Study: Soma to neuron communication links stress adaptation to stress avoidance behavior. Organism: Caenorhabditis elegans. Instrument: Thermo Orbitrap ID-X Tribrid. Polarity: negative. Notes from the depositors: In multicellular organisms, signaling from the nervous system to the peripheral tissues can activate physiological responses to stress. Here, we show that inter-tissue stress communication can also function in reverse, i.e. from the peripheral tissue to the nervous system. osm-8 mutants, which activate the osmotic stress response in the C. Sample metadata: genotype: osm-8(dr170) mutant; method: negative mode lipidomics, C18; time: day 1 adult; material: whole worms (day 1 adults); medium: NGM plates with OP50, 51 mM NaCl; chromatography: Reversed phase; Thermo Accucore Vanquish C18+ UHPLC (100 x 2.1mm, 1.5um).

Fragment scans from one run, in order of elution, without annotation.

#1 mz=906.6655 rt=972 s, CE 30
[116.8715,906], [280.7035,911], [297.2618,747], [784.6292,999]

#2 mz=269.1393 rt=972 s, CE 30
[154.1061,999]

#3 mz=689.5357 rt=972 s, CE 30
[80.2321,746], [89.6829,763], [89.7800,717], [173.2676,999], [181.4447,823], [560.6246,878]

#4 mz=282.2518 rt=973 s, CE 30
[66.9324,87], [220.1894,83], [232.2719,97], [282.2527,999]

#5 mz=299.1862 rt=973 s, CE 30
[59.0138,792], [73.0299,225], [217.0035,999], [299.1895,638]

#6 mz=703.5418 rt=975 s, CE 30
[120.4650,878], [218.1816,877], [300.0622,999]

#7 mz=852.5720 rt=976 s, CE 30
[140.0118,43], [174.1777,25], [279.1937,46], [279.2331,999], [280.2375,69], [295.2637,246]
[311.2955,285], [335.1963,33], [424.3757,61], [490.3324,37], [508.3442,36], [770.5714,341]
[771.5725,72], [816.6654,56]

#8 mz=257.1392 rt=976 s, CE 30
[87.0085,460], [94.0412,343], [126.9366,289], [153.0923,606], [197.0816,545], [249.0838,285]
[257.1413,999]

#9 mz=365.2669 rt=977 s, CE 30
[59.0137,193], [173.6947,164], [283.2633,999], [328.5072,135]

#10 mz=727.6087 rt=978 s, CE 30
[279.2348,948], [281.2495,999], [335.3652,279], [343.1695,258], [446.1037,278]

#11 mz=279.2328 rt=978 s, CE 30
[59.0140,91], [279.2326,999]

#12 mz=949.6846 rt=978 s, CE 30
[213.2092,25], [442.7712,25], [449.0685,25], [949.6844,999]

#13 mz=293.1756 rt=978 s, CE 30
[87.1087,268], [95.0177,320], [193.1604,999], [249.1865,639], [293.1778,677]

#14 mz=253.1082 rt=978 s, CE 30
[57.0344,147], [171.1038,166], [182.7906,130], [209.1553,999]

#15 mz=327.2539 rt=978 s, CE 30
[59.0139,461], [89.2297,173], [110.6761,176], [142.6376,171], [184.4972,151], [327.2565,999]

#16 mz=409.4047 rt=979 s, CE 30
[409.3519,24], [409.4049,999]

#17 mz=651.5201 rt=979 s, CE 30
[69.5740,776], [69.7631,742], [81.0965,707], [90.0337,725], [90.6606,723], [97.2359,999]
[142.3217,739]

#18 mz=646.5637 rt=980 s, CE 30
[77.0799,814], [117.3188,999], [226.0235,850], [488.0228,905]

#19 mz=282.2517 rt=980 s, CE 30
[58.0742,58], [83.0502,83], [99.0456,69], [126.0663,64], [282.2523,999]

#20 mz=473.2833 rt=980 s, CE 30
[59.0139,226], [87.0091,93], [94.9345,53], [97.0654,59], [473.2836,999]

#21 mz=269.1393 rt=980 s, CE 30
[258.1868,999]

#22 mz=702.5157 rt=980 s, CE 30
[117.1156,44], [129.1195,55], [181.9777,50], [241.2174,419], [255.2328,999], [256.2377,78]
[269.2478,305], [400.2864,71]

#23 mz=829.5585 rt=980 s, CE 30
[196.5445,320], [281.2496,999], [295.2646,826], [304.4037,314], [459.1856,308]

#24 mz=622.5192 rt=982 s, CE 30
[99.1461,877], [336.6006,999], [519.3726,983]

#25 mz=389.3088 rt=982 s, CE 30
[53.0634,24], [59.0138,999], [87.0090,56], [369.2826,32]

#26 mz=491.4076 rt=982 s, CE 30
[53.9309,86], [59.0138,201], [99.0457,98], [140.8846,72], [149.0640,75], [409.4041,999]
[437.2637,80], [491.4074,188]

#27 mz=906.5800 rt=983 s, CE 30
[156.9732,63], [281.2484,999], [478.3338,106], [742.5753,462]

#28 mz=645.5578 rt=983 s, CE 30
[75.0729,835], [89.6627,787], [185.1703,999], [248.9604,868]

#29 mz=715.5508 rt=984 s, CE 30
[267.2328,999], [448.3199,43], [466.3300,83]

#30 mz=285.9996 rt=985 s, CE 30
[54.9173,167], [59.0138,999], [75.9193,150], [76.9108,193], [141.1486,155], [200.0008,157]
[267.1978,166]
